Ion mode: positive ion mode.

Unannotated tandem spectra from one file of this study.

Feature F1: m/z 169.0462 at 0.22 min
128.020 | 999
146.030 | 672
118.035 | 309
110.009 | 302
152.071 | 256
100.025 | 220
129.020 | 129
82.014 | 86
147.031 | 86
147.025 | 77
130.017 | 73
136.046 | 68
164.041 | 53
86.993 | 53
148.028 | 49
134.060 | 45
111.010 | 40
119.031 | 38
119.036 | 38
68.983 | 36
105.004 | 35

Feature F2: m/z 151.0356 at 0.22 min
128.020 | 999
110.009 | 713
82.014 | 471
100.025 | 427
68.983 | 220
86.993 | 211
129.020 | 126
105.004 | 98
111.010 | 91
83.015 | 65
101.025 | 58
130.017 | 55
56.050 | 46
146.030 | 43
112.007 | 39
118.035 | 37
104.053 | 37

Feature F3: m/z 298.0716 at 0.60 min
298.072 | 999
210.056 | 564
254.082 | 198

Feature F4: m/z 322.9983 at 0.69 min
243.041 | 999

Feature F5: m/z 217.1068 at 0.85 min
217.109 | 999
185.083 | 57
176.972 | 26
80.948 | 22

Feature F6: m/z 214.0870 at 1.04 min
214.087 | 999
88.076 | 64
212.071 | 15

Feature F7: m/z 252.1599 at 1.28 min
252.160 | 999
211.941 | 133
136.076 | 132
236.128 | 110
110.071 | 110
234.070 | 105
156.077 | 96
107.049 | 95
184.931 | 95
152.053 | 89
55.055 | 80
70.066 | 79
140.035 | 78
84.081 | 76
87.044 | 74
86.097 | 72
101.060 | 70
154.050 | 68

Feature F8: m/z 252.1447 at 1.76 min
86.097 | 999

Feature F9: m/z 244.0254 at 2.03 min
126.128 | 999

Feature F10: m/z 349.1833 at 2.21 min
349.184 | 999
173.129 | 15
231.113 | 11
86.097 | 8
182.082 | 7
70.066 | 7

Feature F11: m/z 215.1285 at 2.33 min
215.130 | 999
126.128 | 17
100.112 | 16
213.114 | 11
86.097 | 6
80.948 | 6

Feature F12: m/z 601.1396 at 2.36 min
323.056 | 999
324.059 | 139

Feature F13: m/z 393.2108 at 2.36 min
393.210 | 999

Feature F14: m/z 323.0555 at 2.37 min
323.056 | 999

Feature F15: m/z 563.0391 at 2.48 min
293.014 | 999
294.017 | 113
295.009 | 57

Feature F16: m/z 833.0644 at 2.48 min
293.014 | 999
294.017 | 98
295.009 | 39

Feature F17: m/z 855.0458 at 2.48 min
314.996 | 999
315.999 | 104
293.014 | 67
316.992 | 38

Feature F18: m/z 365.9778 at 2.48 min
342.962 | 999

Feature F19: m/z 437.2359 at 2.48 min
437.236 | 999

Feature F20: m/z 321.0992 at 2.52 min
321.102 | 999
204.044 | 640
134.061 | 423

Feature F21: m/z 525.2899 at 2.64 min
525.290 | 999
89.060 | 22
133.086 | 8
90.063 | 8
86.097 | 7

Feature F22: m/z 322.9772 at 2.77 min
307.003 | 999

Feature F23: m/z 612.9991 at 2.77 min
328.985 | 999
330.981 | 174
329.988 | 111

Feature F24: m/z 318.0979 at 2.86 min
300.087 | 999
318.098 | 674

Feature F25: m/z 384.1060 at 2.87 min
384.106 | 999
366.095 | 571

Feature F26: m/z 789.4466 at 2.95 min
70.066 | 999
377.147 | 840
86.097 | 648
180.102 | 610
84.081 | 525
120.081 | 483
244.096 | 403

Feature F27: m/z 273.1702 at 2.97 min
273.168 | 999
251.077 | 98
148.076 | 43
86.097 | 40
232.097 | 29

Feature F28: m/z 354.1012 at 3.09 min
336.085 | 999
337.088 | 199

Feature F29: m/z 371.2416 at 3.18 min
371.241 | 999
232.095 | 56
126.092 | 48
120.081 | 29
145.101 | 21
86.097 | 20
84.081 | 20
232.058 | 19
124.076 | 18
355.163 | 17
90.977 | 15
95.086 | 15
83.086 | 14
59.050 | 14
280.118 | 14

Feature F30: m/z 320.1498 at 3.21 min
320.151 | 999
178.087 | 344

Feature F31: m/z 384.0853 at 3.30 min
384.085 | 999

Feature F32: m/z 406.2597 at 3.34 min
406.260 | 999
148.074 | 86
282.134 | 73
355.118 | 64
70.066 | 57
261.103 | 52
202.085 | 50
120.081 | 32

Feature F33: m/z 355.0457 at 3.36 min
355.045 | 999
90.977 | 11

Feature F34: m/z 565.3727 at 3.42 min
180.102 | 999
565.374 | 445
89.060 | 430
118.087 | 313
133.087 | 204

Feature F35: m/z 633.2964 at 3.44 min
115.076 | 999
89.060 | 154
180.102 | 152
133.087 | 63

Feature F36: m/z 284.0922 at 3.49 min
284.092 | 999
156.012 | 271
108.044 | 53
80.948 | 49

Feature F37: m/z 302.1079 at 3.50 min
284.092 | 999
285.096 | 194
90.977 | 66
258.077 | 56

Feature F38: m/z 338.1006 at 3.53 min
338.101 | 999
320.090 | 134
296.151 | 11

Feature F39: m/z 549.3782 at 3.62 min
180.103 | 999
549.378 | 856
126.092 | 249

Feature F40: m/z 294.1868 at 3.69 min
58.066 | 999
90.977 | 95
294.186 | 49
158.964 | 42
59.069 | 35
